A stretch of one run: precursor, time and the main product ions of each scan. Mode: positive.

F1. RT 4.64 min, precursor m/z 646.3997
469.3650 100
470.3678 35
199.0217 15
646.3998 9
471.3722 7
627.3918 3

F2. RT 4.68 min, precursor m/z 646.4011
469.3643 100
470.3653 37
469.2964 16
646.4017 11
644.0117 11
173.1360 9
184.0701 9
199.0188 8
91.0509 8
174.1016 8

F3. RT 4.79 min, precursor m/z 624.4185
622.0290 100
165.0914 23
540.0050 16
558.0179 5
477.9879 5
393.9711 4
475.9939 3
413.9763 3
166.0950 3
455.9877 3

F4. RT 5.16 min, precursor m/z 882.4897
305.9815 100
882.4915 16
880.4814 12
306.9844 9
605.5405 7
183.1366 6
880.5819 6
339.1915 6
207.0574 6
410.1679 6

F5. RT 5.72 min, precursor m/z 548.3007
119.0848 100
263.1293 37
184.0734 28
120.0872 27
133.0651 23
261.1015 15
375.3832 13
111.0418 12
175.0041 10
207.1001 10

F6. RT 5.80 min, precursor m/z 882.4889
305.9805 100
882.4880 27
306.9838 24
86.0949 6
605.5552 6
578.5256 6
504.3346 5
284.0096 5
295.2691 5
283.9708 5

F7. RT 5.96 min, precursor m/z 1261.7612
366.1394 100
204.0882 75
186.0761 33
367.1429 17
205.0922 11
144.0666 9
184.0721 9
138.0553 9
222.0965 7
782.5628 7

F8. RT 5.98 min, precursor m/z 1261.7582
366.1389 100
204.0870 57
186.0772 39
367.1425 18
144.0663 14
138.0556 8
168.0668 7
368.1431 7
782.5663 6
184.0723 5

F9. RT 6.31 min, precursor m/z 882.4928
305.9799 100
306.9827 22
882.4912 18
289.9905 10
283.9996 9
307.9845 9
285.9991 8
577.5197 7
285.0038 6
246.9046 5

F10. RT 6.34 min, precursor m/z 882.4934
305.9810 100
882.4897 28
306.9804 25
104.1043 16
303.9846 11
268.2615 6
267.2655 6
578.4488 6
284.0001 5
605.5492 5

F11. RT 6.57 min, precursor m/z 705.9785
184.0733 100
133.0859 19
421.1053 10
113.0634 9
125.0010 9
149.0213 9
282.2556 8
175.1386 8
278.1521 8
496.3465 7

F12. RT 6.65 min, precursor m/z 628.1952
355.0684 100
223.0630 90
299.0634 61
225.0431 60
266.9996 47
285.0102 39
373.0807 38
356.0703 38
359.0312 38
300.0634 31

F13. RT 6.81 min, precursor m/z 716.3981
119.0849 100
303.1809 18
133.0645 14
120.0871 12
237.0955 10
497.1970 9
304.1859 7
417.2325 6
219.0919 6
699.3735 6

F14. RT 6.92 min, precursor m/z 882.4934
305.9812 100
882.4937 23
307.9823 11
289.9937 10
306.9850 10
86.0933 9
496.3472 9
145.1069 8
323.9240 8
287.0166 7

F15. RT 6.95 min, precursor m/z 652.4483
218.1542 100
435.3015 93
436.3012 27
219.1572 12
264.2715 10
178.1227 8
437.3040 5
266.2888 5
265.2651 5
632.6385 5

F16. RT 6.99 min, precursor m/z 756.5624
184.0737 100
756.5587 23
125.0017 4

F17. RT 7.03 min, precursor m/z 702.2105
355.0710 100
359.0289 67
299.0631 51
223.0632 46
285.0096 37
341.0191 37
356.0715 33
225.0458 29
371.1018 28
184.0735 26

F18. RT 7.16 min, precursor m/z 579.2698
164.9213 100
142.9402 44
511.2847 14
107.0842 7
160.9517 7
165.0933 7
577.3961 7
97.0949 6
296.3349 6
90.9721 6

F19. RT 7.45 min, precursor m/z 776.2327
355.0694 100
299.0623 75
359.0292 58
223.0647 53
356.0688 40
429.0907 35
167.0554 34
371.1004 30
285.0082 30
303.0215 29

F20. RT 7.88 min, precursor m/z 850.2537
355.0693 100
359.0289 40
299.0612 34
223.0666 24
356.0707 23
371.0994 22
297.0761 22
357.0703 19
372.1006 16
415.0376 13

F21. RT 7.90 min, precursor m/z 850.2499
355.0693 100
299.0621 57
359.0293 31
356.0696 23
371.1008 23
429.0920 22
223.0662 22
357.0669 20
300.0629 20
373.0827 20

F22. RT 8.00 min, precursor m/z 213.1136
213.1139 100
146.0842 15
198.0885 14
173.0980 11
197.0747 6
183.0790 6
172.0508 5
158.0293 5
172.0858 4
174.0989 4

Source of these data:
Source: Mus musculus
Mass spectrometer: impact
Genotype: ApoE knockout
Material: feces
Title: ApoE-Knockout Mice Hypoxia Antibiotics
Repository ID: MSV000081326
